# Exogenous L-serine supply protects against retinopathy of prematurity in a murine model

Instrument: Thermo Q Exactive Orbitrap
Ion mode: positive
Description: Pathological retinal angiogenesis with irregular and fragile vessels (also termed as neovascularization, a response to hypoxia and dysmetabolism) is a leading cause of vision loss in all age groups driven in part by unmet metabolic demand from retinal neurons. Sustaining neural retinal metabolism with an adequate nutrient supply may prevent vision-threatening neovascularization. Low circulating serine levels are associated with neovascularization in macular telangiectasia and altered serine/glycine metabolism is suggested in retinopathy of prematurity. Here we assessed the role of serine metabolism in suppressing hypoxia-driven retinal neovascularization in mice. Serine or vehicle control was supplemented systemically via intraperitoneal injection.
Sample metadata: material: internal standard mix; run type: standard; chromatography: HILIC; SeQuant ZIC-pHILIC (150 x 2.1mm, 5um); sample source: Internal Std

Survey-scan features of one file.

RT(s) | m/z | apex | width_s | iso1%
563 | 185.1167 | 7.2e3 | 77 | -
563 | 259.1896 | 6.8e3 | 36 | -
564 | 385.1773 | 8.5e3 | 132 | -
564 | 124.1000 | 6.7e3 | 11 | -
564 | 266.0739 | 6.4e3 | 54 | -
564 | 73.0654 | 6.2e3 | 65 | -
565 | 152.0702 | 6.4e3 | 40 | -
565 | 77.0918 | 6.1e3 | 10 | -
568 | 153.0906 | 6.3e3 | 69 | -
569 | 78.9847 | 6.7e3 | 28 | -
571 | 230.0530 | 3.0e4 | 113 | -
571 | 118.1095 | 8.3e3 | 11 | -
571 | 241.0308 | 7.6e3 | 11 | -
571 | 208.1173 | 7.3e3 | 132 | -
571 | 162.0756 | 7.3e3 | 58 | -
571 | 318.9377 | 6.9e3 | 46 | -
571 | 164.1358 | 6.7e3 | 49 | -
571 | 195.0870 | 6.6e3 | 26 | -
571 | 204.1224 | 6.2e3 | 25 | -
571 | 108.0558 | 6.2e3 | 26 | -
572 | 278.9023 | 1.5e4 | 51 | -
572 | 78.3656 | 7.8e3 | 50 | -
572 | 382.8756 | 7.3e3 | 8 | -
572 | 174.1120 | 6.7e3 | 22 | -
572 | 379.2370 | 6.2e3 | 36 | -
572 | 106.0527 | 6.2e3 | 22 | -
572 | 225.0413 | 6.1e3 | 23 | -
574 | 73.0766 | 5.2e4 | 6 | -
574 | 234.9174 | 3.2e4 | 56 | -
574 | 75.0559 | 2.0e4 | 6 | -
574 | 100.0509 | 1.3e4 | 6 | -
574 | 87.0557 | 1.2e4 | 39 | -
574 | 128.0817 | 8.5e3 | 11 | -
574 | 220.9247 | 7.0e3 | 61 | -
574 | 193.1078 | 6.9e3 | 8 | -
574 | 137.9836 | 6.8e3 | 53 | -
574 | 134.0809 | 6.3e3 | 31 | -
574 | 303.1178 | 6.3e3 | 56 | -
575 | 145.0143 | 3.4e4 | 12 | -
575 | 122.0572 | 9.3e3 | 18 | -
575 | 222.0241 | 7.1e3 | 76 | -
575 | 152.1066 | 6.1e3 | 62 | -
576 | 144.9273 | 2.8e4 | 56 | -
576 | 146.9484 | 1.5e4 | 15 | -
576 | 160.9009 | 7.0e3 | 56 | -
576 | 300.8842 | 6.8e3 | 21 | -
578 | 277.9816 | 6.3e3 | 26 | -
579 | 166.1069 | 1.6e4 | 68 | -
579 | 112.0758 | 7.7e3 | 61 | -
582 | 167.0334 | 1.9e4 | 8 | -
582 | 226.9710 | 1.4e4 | 8 | -
582 | 212.8963 | 1.1e4 | 159 | -
582 | 372.1494 | 7.8e3 | 99 | -
582 | 189.0153 | 7.4e3 | 6 | -
583 | 210.9970 | 4.6e4 | 8 | -
583 | 144.9498 | 4.0e4 | 13 | -
583 | 145.0984 | 1.8e4 | 6 | -
583 | 146.9472 | 1.8e4 | 18 | -
583 | 322.8465 | 1.8e4 | 136 | -
583 | 124.1258 | 1.3e4 | 6 | -
583 | 232.9790 | 1.1e4 | 8 | -
583 | 77.1044 | 1.0e4 | 6 | -
583 | 74.0853 | 1.0e4 | 21 | -
583 | 326.8429 | 9.9e3 | 149 | -
583 | 121.0285 | 9.6e3 | 5 | -
583 | 274.9308 | 7.3e3 | 66 | -
586 | 77.0793 | 3.7e4 | 14 | -
586 | 124.0745 | 3.7e4 | 8 | -
586 | 333.0853 | 2.5e4 | 8 | -
586 | 138.0547 | 2.1e4 | 17 | -
586 | 244.0991 | 1.6e4 | 15 | -
586 | 125.1058 | 1.0e4 | 7 | -
586 | 355.0672 | 1.0e4 | 8 | -
588 | 168.0638 | 4.0e4 | 13 | -
588 | 150.0770 | 8.9e3 | 11 | -
588 | 75.0850 | 7.8e3 | 12 | -
588 | 100.0945 | 7.3e3 | 10 | -
589 | 282.1187 | 4.2e4 | 11 | -
589 | 122.0933 | 1.4e4 | 11 | -
590 | 202.0766 | 2.4e4 | 14 | -
590 | 353.1469 | 1.1e4 | 10 | -
590 | 274.0271 | 8.0e3 | 14 | -
592 | 192.1557 | 5.0e4 | 15 | -
592 | 204.0712 | 2.3e4 | 11 | -
592 | 84.7427 | 8.8e3 | 19 | -
592 | 282.0509 | 8.5e3 | 80 | -
592 | 82.0522 | 8.4e3 | 11 | -
592 | 123.0440 | 6.6e3 | 14 | -
592 | 123.0815 | 6.2e3 | 8 | -
592 | 135.1013 | 6.2e3 | 25 | -
593 | 129.0915 | 5.9e4 | 12 | 17
593 | 182.0806 | 3.5e4 | 14 | -
593 | 136.0754 | 2.1e4 | 15 | -
593 | 443.1369 | 9.7e3 | 6 | -
593 | 69.9007 | 7.9e3 | 6 | -
593 | 88.4674 | 7.9e3 | 36 | -
593 | 134.0100 | 7.9e3 | 37 | -
593 | 143.0832 | 7.3e3 | 6 | -
593 | 221.9271 | 7.3e3 | 46 | -
593 | 353.8729 | 6.3e3 | 11 | -
